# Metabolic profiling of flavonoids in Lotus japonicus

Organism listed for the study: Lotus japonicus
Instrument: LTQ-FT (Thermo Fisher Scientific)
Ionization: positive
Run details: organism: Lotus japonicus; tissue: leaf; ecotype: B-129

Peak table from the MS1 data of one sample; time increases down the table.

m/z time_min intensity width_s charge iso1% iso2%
576.3043 24.11 3.0e4 10 3 81 -
687.1542 24.11 2.1e4 12 - - -
306.1617 24.12 5.5e4 7 - - -
284.2079 24.12 4.9e4 10 - - -
684.6313 24.12 2.3e4 16 3 187 -
317.5657 24.14 3.2e4 11 - - -
684.5697 24.15 7.4e4 13 - - -
317.4654 24.15 3.5e4 7 - - -
691.3639 24.15 3.1e4 6 - - -
264.6385 24.15 2.0e4 12 - - -
676.1602 24.17 3.5e4 10 - - -
948.9454 24.17 3.3e4 8 2 129 -
684.3691 24.17 3.1e4 12 1 39 -
676.3606 24.17 3.0e4 8 - - -
570.6425 24.17 2.8e4 11 3 83 -
691.5641 24.17 2.7e4 7 - - -
570.8099 24.17 2.6e4 13 - - -
563.8022 24.17 2.1e4 7 - - -
640.2824 24.17 2.1e4 14 - - -
317.3653 24.17 2.0e4 9 - - -
635.3146 24.18 3.4e4 11 - - -
1057.2130 24.18 2.4e4 10 3 183 -
317.5675 24.18 2.3e4 11 - - -
684.7702 24.20 5.9e4 11 - - -
529.9440 24.20 5.3e4 13 - - -
596.2681 24.20 2.6e4 8 - - -
252.2179 24.21 7.5e4 8 - - -
640.6172 24.21 2.4e4 12 - - -
295.2684 24.23 6.2e4 20 - - -
596.6026 24.24 2.1e4 11 - - -
267.2370 24.26 2.8e4 39 - - -
250.2104 24.28 4.3e4 11 - - -
795.1999 24.31 3.9e4 8 1 31 -
272.1924 24.32 5.2e4 11 - - -
413.1432 24.34 3.6e4 6 - - -
416.2339 24.43 4.2e4 8 2 37 -
284.2078 24.46 4.8e4 14 - - -
252.2179 24.51 6.9e4 7 - - -
283.1762 24.51 4.4e4 26 - - -
250.2103 24.56 3.9e4 19 - - -
261.1318 24.59 2.9e4 6 1 12 -
328.2342 24.61 1.2e5 37 - - -
295.2684 24.61 5.3e4 14 1 10 -
300.2028 24.67 6.8e4 16 - - -
306.0750 24.68 8.7e4 5 - - -
272.1923 24.70 4.9e4 9 - - -
453.2977 24.70 2.6e4 10 1 28 -
306.0751 24.73 8.6e4 6 1 12 38
252.2179 24.75 7.3e4 14 - - -
448.1958 24.76 5.3e4 9 1 22 -
295.2684 24.81 5.7e4 13 1 11 -
261.1319 24.83 3.5e4 25 - - -
267.2370 24.84 2.6e4 15 - - -
284.2078 24.86 4.5e4 11 - - -
250.2103 24.87 4.1e4 11 - - -
252.2179 24.92 7.9e4 12 - - -
300.2029 24.95 5.3e4 17 - - -
283.1762 24.95 2.3e4 10 - - -
295.2683 24.97 5.8e4 4 - - -
373.2236 25.00 2.7e4 9 - - -
535.2774 25.00 2.7e4 8 1 26 -
391.2343 25.00 2.6e4 9 - - -
575.2701 25.02 1.3e5 9 1 25 -
570.3147 25.02 1.2e5 9 1 28 -
252.2179 25.05 7.9e4 7 - - -
469.3557 25.11 7.9e4 106 - - -
422.2402 25.11 2.4e4 9 - - -
252.2179 25.14 7.5e4 5 - - -
284.2078 25.14 4.6e4 18 - - -
272.1924 25.18 5.5e4 26 1 10 -
300.2028 25.18 4.7e4 10 - - -
261.1319 25.18 2.8e4 8 1 13 -
250.2103 25.19 4.1e4 11 - - -
271.1854 25.20 2.0e4 24 - - -
252.2179 25.22 7.7e4 5 - - -
295.2684 25.22 5.6e4 26 1 10 -
284.2078 25.22 4.2e4 9 - - -
283.1762 25.24 2.2e4 35 - - -
579.2309 25.24 2.0e4 9 - - -
429.2112 25.25 2.0e4 7 - - -
267.2370 25.30 2.7e4 23 - - -
250.2104 25.33 4.2e4 13 - - -
376.0339 25.33 2.2e4 73 - - -
378.0307 25.33 2.1e4 70 1 30 -
300.2029 25.35 4.2e4 10 - - -
389.0519 25.39 2.5e4 12 - - -
252.2179 25.41 7.3e4 4 - - -
376.0339 25.41 2.3e4 28 - - -
540.9493 25.41 2.3e4 214 - - -
377.0430 25.43 7.3e4 308 1 11 -
413.0186 25.43 3.0e4 12 - - -
405.0244 25.43 2.8e4 12 - - -
295.2684 25.46 5.3e4 7 1 11 -
278.9965 25.46 2.2e4 16 - - -
252.2179 25.47 7.4e4 5 - - -
1118.7297 25.49 2.6e4 52 - - -
470.3591 25.51 2.5e4 79 - - -
476.1784 25.52 3.2e4 12 - - -
481.1337 25.55 2.8e4 14 1 23 -
300.2029 25.57 4.0e4 7 - - -
272.1924 25.58 5.6e4 24 - - -
305.1583 25.61 4.9e4 15 - - -
271.1854 25.63 2.0e4 13 - - -
284.2078 25.65 4.1e4 12 - - -
300.2028 25.65 3.5e4 19 - - -
267.2369 25.65 2.8e4 9 - - -
459.1516 25.66 7.1e4 9 1 19 -
261.1319 25.68 3.2e4 27 - - -
406.2452 25.70 3.7e4 9 1 17 -
353.1973 25.70 2.6e4 10 1 26 -
295.2684 25.71 5.7e4 8 - - -
411.2006 25.71 4.6e4 9 1 26 -
381.0371 25.77 2.3e4 223 - - -
250.2103 25.80 4.6e4 28 - - -
565.2516 25.82 3.0e4 13 1 28 -
271.1854 25.82 2.2e4 9 - - -
871.2662 25.85 7.3e4 8 1 41 11
305.1582 25.85 3.9e4 7 - - -
284.2079 25.87 4.2e4 12 1 19 -
578.3070 25.87 2.1e4 9 3 64 -
252.2179 25.91 7.7e4 8 1 13 -
295.2684 25.91 5.6e4 18 - - -
305.1583 25.93 4.1e4 12 - - -
328.2343 25.95 4.6e4 9 - - -
344.2292 25.95 3.2e4 4 - - -
376.0339 25.95 2.3e4 18 - - -
272.1924 25.96 5.6e4 20 - - -
250.2103 25.96 4.3e4 39 1 12 -
252.2179 25.99 6.8e4 15 - - -
844.2550 25.99 2.7e4 7 1 45 -
327.2025 26.04 1.2e5 4 - - -
743.2065 26.07 4.9e4 8 1 36 -
300.2028 26.10 2.6e4 5 - - -
365.1586 26.12 7.7e4 12 1 12 -
858.2703 26.21 2.9e4 8 1 32 -
295.2683 26.24 5.1e4 12 1 10 -
328.2342 26.26 3.9e4 15 - - -
284.2078 26.27 4.0e4 27 - - -
429.2112 26.32 2.5e4 18 1 30 -
272.1924 26.35 5.4e4 11 - - -
252.2179 26.37 6.8e4 13 - - -
328.2343 26.37 4.1e4 39 - - -
300.2038 26.37 2.1e4 8 - - -
300.2028 26.40 2.7e4 22 - - -
440.1504 26.40 2.6e4 10 1 28 -
272.1924 26.42 5.7e4 7 - - -
284.2079 26.46 4.2e4 7 - - -
305.1583 26.48 3.5e4 16 - - -
376.0339 26.48 2.0e4 27 - - -
858.2708 26.51 1.1e5 8 1 42 11
261.1319 26.51 3.1e4 37 - - -
476.1783 26.54 1.0e5 9 1 19 -
252.2179 26.54 7.5e4 8 - - -
481.1337 26.54 7.2e4 9 1 23 -
271.1854 26.54 2.0e4 40 - - -
297.0981 26.56 2.0e4 9 - - -
284.2079 26.57 3.8e4 20 - - -
439.1399 26.60 2.3e4 8 - - -
250.2103 26.62 4.4e4 16 - - -
359.1351 26.62 2.6e4 8 - - -
271.1854 26.62 2.1e4 14 - - -
261.1319 26.65 3.2e4 10 - - -
252.2179 26.70 7.3e4 11 - - -
469.3557 26.76 7.5e4 139 1 36 -
378.0308 26.76 2.1e4 44 - - -
567.2675 26.78 1.1e5 8 1 25 5
349.1847 26.78 4.2e4 64 - - -
741.2273 26.79 9.7e4 7 1 32 10
584.2940 26.79 6.9e4 8 1 23 -
295.2684 26.79 5.7e4 17 - - -
589.2495 26.79 5.3e4 8 1 30 -
828.2601 26.79 4.2e4 7 1 40 -
439.1593 26.81 9.5e4 9 1 21 -
252.2179 26.81 7.3e4 4 - - -
434.2039 26.81 3.7e4 9 - - -
300.2029 26.81 2.7e4 24 - - -
399.1666 26.82 6.7e4 9 1 24 -
267.2370 26.82 2.9e4 76 - - -
261.1318 26.84 2.5e4 10 - - -
250.2103 26.90 4.2e4 8 - - -
411.2006 26.92 3.9e4 8 - - -
252.2179 26.93 7.5e4 14 - - -
305.1583 26.95 3.6e4 36 - - -
328.2342 26.95 3.6e4 4 - - -
261.1319 26.97 2.8e4 6 - - -
271.1854 26.98 2.1e4 18 - - -
344.2292 27.03 5.7e4 8 - - -
328.2343 27.03 3.9e4 12 - - -
284.2078 27.03 3.8e4 22 - - -
337.1043 27.04 3.1e4 22 1 15 -
261.1319 27.04 2.9e4 7 - - -
327.1087 27.04 2.3e4 9 - - -
295.2684 27.06 5.1e4 8 - - -
763.2094 27.08 3.3e4 9 1 33 -
250.2103 27.09 4.3e4 10 - - -
528.2800 27.12 4.6e4 8 1 30 -
344.2292 27.16 5.1e4 6 - - -
300.2028 27.16 2.6e4 8 - - -
378.0308 27.16 2.2e4 82 - - -
344.1348 27.17 2.1e4 4 - - -
